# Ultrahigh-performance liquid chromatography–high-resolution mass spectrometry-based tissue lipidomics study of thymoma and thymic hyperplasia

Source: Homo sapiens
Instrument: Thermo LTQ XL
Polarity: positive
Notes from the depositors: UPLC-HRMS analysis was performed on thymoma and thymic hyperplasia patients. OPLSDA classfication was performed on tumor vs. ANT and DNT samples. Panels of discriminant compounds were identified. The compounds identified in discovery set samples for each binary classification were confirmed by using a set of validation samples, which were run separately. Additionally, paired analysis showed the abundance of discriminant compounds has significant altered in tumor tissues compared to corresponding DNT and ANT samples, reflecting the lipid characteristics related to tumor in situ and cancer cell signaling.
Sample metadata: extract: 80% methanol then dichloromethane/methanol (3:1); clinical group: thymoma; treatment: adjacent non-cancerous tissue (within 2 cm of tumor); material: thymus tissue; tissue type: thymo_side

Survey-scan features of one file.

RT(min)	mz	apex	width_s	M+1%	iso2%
17.26	113.070	5.0e3	13	-	-
17.28	877.701	2.6e4	7	-	-
17.28	877.915	2.5e4	7	-	-
17.28	429.312	2.2e4	6	-	-
17.28	877.065	2.0e4	6	-	-
17.28	965.947	1.9e4	7	-	-
17.28	877.005	1.8e4	8	-	-
17.28	959.879	1.8e4	10	-	-
17.28	854.794	1.7e4	4	-	-
17.28	618.207	1.7e4	7	-	-
17.28	198.693	1.2e4	8	-	-
17.28	212.699	1.2e4	6	-	-
17.28	603.498	1.1e4	11	-	-
17.28	198.708	1.1e4	7	-	-
17.28	859.767	1.1e4	6	-	-
17.28	190.807	8.8e3	8	-	-
17.28	198.716	5.8e3	6	-	-
17.29	196.817	4.8e4	9	-	-
17.29	283.741	4.1e4	9	-	-
17.29	902.887	3.6e4	8	-	-
17.29	902.937	2.4e4	6	-	-
17.29	902.919	1.9e4	9	-	-
17.29	876.599	1.8e4	7	187	-
17.29	902.972	1.6e4	6	-	-
17.29	877.123	1.4e4	6	165	-
17.29	198.706	1.1e4	8	-	-
17.29	315.414	1.1e4	4	-	-
17.29	196.897	1.1e4	7	-	-
17.29	196.737	1.1e4	10	-	-
17.29	577.434	8.7e3	6	-	-
17.31	858.789	7.4e4	5	47	14
17.31	902.786	7.2e4	4	-	-
17.31	907.768	4.9e4	12	87	29
17.31	850.758	3.3e4	4	-	-
17.31	923.742	3.1e4	10	-	-
17.31	876.661	2.5e4	8	134	-
17.31	876.609	2.2e4	7	-	-
17.31	876.985	2.1e4	4	36	-
17.31	100.427	8.7e3	5	-	-
17.31	784.753	8.1e3	11	-	-
17.32	832.773	3.7e4	5	63	-
17.32	884.803	2.2e4	5	68	-
17.32	904.778	2.2e4	6	-	-
17.32	852.819	1.9e4	9	-	-
17.32	980.859	1.4e4	6	82	-
17.32	904.894	1.2e4	10	-	-
17.32	930.814	1.2e4	11	-	-
17.32	920.824	9.8e3	9	-	-
17.34	855.740	2.7e4	8	81	-
17.35	196.813	1.9e4	8	-	-
17.35	821.740	1.0e4	9	-	-
17.37	954.845	7.2e4	11	-	-
17.37	860.805	2.7e4	7	49	-
17.37	886.819	1.7e4	8	60	-
17.37	942.844	9.8e3	8	78	-
17.37	808.773	8.6e3	9	-	-
17.37	970.876	2.8e3	9	-	-
17.38	834.789	1.7e4	8	64	-
17.38	982.876	1.3e4	8	97	-
17.38	478.291	3.6e3	4	-	-
17.38	837.808	2.9e3	6	-	-
17.40	944.859	4.1e4	8	62	15
17.40	895.769	1.2e4	7	-	-
17.40	871.756	4.3e3	6	-	-
17.40	577.481	4.3e3	8	-	-
17.40	125.070	3.5e3	11	-	-
17.40	239.148	3.0e3	8	-	-
17.40	312.016	2.9e3	8	-	-
17.42	116.143	6.5e4	19	-	-
17.42	852.775	1.2e4	7	-	-
17.42	852.834	9.6e3	6	-	-
17.42	809.776	4.4e3	6	-	-
17.42	300.201	3.0e3	8	-	-
17.42	457.434	2.8e3	6	-	-
17.43	965.932	3.7e3	8	-	-
17.43	550.626	3.1e3	6	-	-
17.45	857.754	1.6e4	6	60	20
17.45	100.111	8.8e3	9	-	-
17.45	883.839	8.0e3	6	-	-
17.45	873.728	6.0e3	6	-	-
17.45	778.762	2.9e3	6	-	-
17.46	150.112	3.9e3	8	-	-
17.48	935.799	1.0e4	10	-	-
17.50	106.544	1.2e4	4	-	-
17.50	907.875	1.1e4	7	-	-
17.50	314.268	2.8e3	10	-	-
17.51	103.541	5.6e4	8	27	-
17.51	984.892	1.5e4	9	61	-
17.51	988.923	6.7e3	9	88	-
17.51	151.096	5.2e3	20	-	-
17.51	948.853	4.9e3	8	84	-
17.51	233.218	3.5e3	6	-	-
17.53	103.764	6.8e4	8	-	-
17.53	909.784	6.5e4	8	60	19
17.53	226.211	1.2e4	7	27	-
17.53	134.986	8.3e3	11	-	-
17.53	429.300	7.2e3	15	-	-
17.53	226.461	6.3e3	7	-	-
17.53	951.774	4.6e3	9	-	-
17.53	905.716	4.3e3	4	-	-
17.53	822.787	4.2e3	9	-	-
17.53	241.483	3.9e3	8	-	-
17.53	190.801	3.0e3	13	-	-
17.53	196.890	3.0e3	11	-	-
17.54	100.873	3.4e4	7	-	-
17.54	925.758	2.1e4	8	71	26
17.54	196.812	1.7e4	8	-	-
17.54	899.743	1.0e4	8	50	-
17.54	930.809	7.8e3	8	-	-
17.54	219.707	5.8e3	7	-	-
17.54	965.919	5.2e3	12	-	-
17.54	936.802	5.2e3	11	-	-
17.54	618.192	4.8e3	14	-	-
17.54	647.456	3.8e3	18	-	-
17.54	315.406	3.8e3	9	-	-
17.56	883.770	3.1e4	8	69	23
17.56	860.805	3.1e4	7	59	-
17.56	886.819	1.8e4	8	-	-
17.56	196.810	1.6e4	20	-	-
17.56	834.789	1.4e4	6	-	-
17.56	904.753	1.2e4	9	58	-
17.56	932.832	1.1e4	9	74	-
17.56	880.798	5.9e3	9	-	-
17.56	912.834	4.1e3	10	88	-
17.56	196.815	3.6e3	12	-	-
17.58	936.871	6.0e3	9	-	-
17.58	819.723	3.8e3	7	-	-
17.58	605.501	3.7e3	7	-	-
17.58	227.164	3.0e3	16	-	-
17.59	858.757	6.4e3	5	-	-
17.59	848.804	3.8e3	14	-	-
17.61	786.766	1.5e4	7	75	-
17.61	868.822	5.1e3	17	-	-
17.61	812.784	3.6e3	8	-	-
17.61	827.777	3.0e3	9	-	-
17.62	760.750	5.5e3	6	-	-
17.62	948.895	5.4e3	8	-	-
17.62	761.755	4.4e3	6	-	-
17.64	862.820	3.0e4	8	59	-
17.64	888.835	1.9e4	7	52	-
17.64	864.837	1.2e4	6	60	-
17.64	810.788	3.0e3	9	-	-
17.66	920.861	4.0e4	7	51	-
17.66	946.876	3.0e4	9	67	21
17.66	836.804	2.0e4	8	56	13
17.66	890.851	1.2e4	7	68	-
17.66	944.860	1.2e4	10	-	-
17.66	916.865	7.8e3	6	60	-
17.67	866.815	2.5e4	13	59	-
17.67	100.314	6.0e3	12	-	-
17.67	736.540	3.1e3	13	-	-
17.67	172.096	2.9e3	10	-	-
17.69	852.828	3.7e3	12	-	-
17.71	885.785	1.3e4	6	62	22
17.71	100.986	1.2e4	6	-	-
17.71	936.893	3.9e3	5	-	-
17.71	901.759	3.5e3	8	-	-
17.73	806.791	4.1e3	6	-	-
17.74	139.122	4.3e3	31	-	-
17.76	986.907	2.9e4	8	68	25
17.76	984.891	1.2e4	10	75	-
17.76	198.703	4.6e3	7	-	-
17.76	198.706	4.1e3	9	-	-
17.78	103.653	3.2e4	6	33	-
17.78	103.764	1.8e4	6	-	-
17.78	106.767	9.5e3	5	-	-
17.78	937.816	8.5e3	7	80	-
17.78	1012.924	5.7e3	8	-	-
17.79	911.800	1.7e4	7	65	-
17.79	876.779	4.6e3	10	-	-
17.79	953.790	3.8e3	5	88	-
17.81	100.762	5.4e4	7	-	-
17.81	100.874	3.2e4	6	-	-
17.81	103.877	2.3e4	5	-	-
17.81	927.776	4.3e3	7	57	-
17.81	142.086	3.2e3	13	-	-
17.83	100.986	9.0e3	4	-	-
17.83	429.279	3.2e3	10	-	-
17.88	890.850	1.1e4	6	-	-
17.90	918.881	7.2e3	6	-	-
17.90	892.869	6.5e3	6	-	-
17.91	864.835	1.1e4	6	-	-
17.93	100.986	7.1e3	4	-	-
